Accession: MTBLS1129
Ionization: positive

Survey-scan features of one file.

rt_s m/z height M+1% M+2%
33 173.011 7.9e3 - -
33 154.035 7.7e3 - -
33 139.017 6.0e3 - -
33 316.985 5.8e3 - -
33 191.982 5.7e3 - -
33 174.004 5.6e3 - -
33 166.086 4.9e3 - -
33 365.004 4.6e3 - -
33 249.046 4.6e3 - -
33 377.023 4.3e3 - -
33 353.011 4.1e3 - -
33 244.968 3.7e3 - -
33 223.005 3.6e3 - -
33 267.983 3.6e3 - -
33 293.072 3.5e3 - -
33 320.980 3.2e3 - -
34 346.996 2.0e4 - -
34 297.014 8.6e3 - -
34 393.000 6.4e3 - -
34 158.504 6.2e3 - -
34 183.007 5.8e3 15 -
34 167.511 5.1e3 - -
34 146.996 3.9e3 - -
34 180.543 3.7e3 - -
34 204.380 1.8e4 - -
34 145.048 1.3e4 - -
34 172.043 3.3e3 - -
34 354.943 3.2e3 - -
34 148.043 1.1e4 - -
34 302.971 9.1e3 - -
34 406.025 3.3e3 - -
34 337.057 7.4e3 - -
34 96.044 5.1e3 - -
35 461.271 9.6e3 22 -
35 87.027 5.5e3 - -
35 231.141 7.9e3 - -
35 258.946 5.6e3 - -
35 360.221 4.9e3 - -
35 160.029 1.1e4 - -
35 401.064 4.1e3 - -
35 288.029 3.9e3 - -
36 311.030 2.0e4 14 -
36 272.967 1.8e4 - -
36 295.064 1.5e4 - -
36 409.001 1.5e4 12 -
36 156.020 1.1e4 15 -
36 236.970 9.4e3 - -
36 120.019 9.1e3 - -
36 108.513 8.5e3 - -
36 94.039 5.1e3 - -
36 216.020 4.7e3 - -
36 327.002 4.2e3 - -
36 443.187 1.3e4 20 -
36 239.009 7.1e3 - -
36 88.000 5.2e3 - -
36 341.059 4.9e3 - -
36 292.000 4.4e3 - -
36 208.977 3.4e3 - -
36 350.955 3.3e3 - -
36 117.518 1.0e4 - -
37 126.525 3.6e3 - -
37 375.188 6.8e3 18 -
38 104.106 1.2e4 8 -
38 139.986 4.8e3 - -
38 195.968 7.6e3 - -
38 185.022 3.4e3 - -
38 128.951 1.8e4 - -
38 279.092 5.7e3 - -
39 229.155 7.6e3 - -
39 255.945 4.4e3 - -
40 282.119 1.2e4 13 -
40 313.061 3.6e3 - -
40 150.076 4.9e3 - -
40 405.208 6.4e3 - -
40 100.024 5.1e3 - -
41 136.014 1.6e4 - -
41 315.049 7.1e3 - -
41 163.017 6.0e3 - -
41 432.960 5.2e3 - -
41 265.970 4.1e3 - -
41 181.027 3.5e3 - -
41 236.995 1.9e4 - -
41 297.038 1.9e4 - -
41 232.013 1.7e4 - -
41 209.022 1.3e4 - -
41 84.044 1.3e4 - -
41 343.044 1.1e4 - -
41 348.069 8.8e3 - -
41 320.030 8.1e3 - -
41 198.024 7.8e3 - -
41 426.082 6.9e3 - -
41 91.018 6.8e3 - -
41 140.000 6.5e3 - -
41 327.068 5.0e3 26 -
41 395.010 4.8e3 - -
41 464.027 4.7e3 - -
41 432.953 4.2e3 - -
41 158.155 4.2e3 19 -
41 290.028 3.8e3 - -
41 380.991 3.7e3 - -
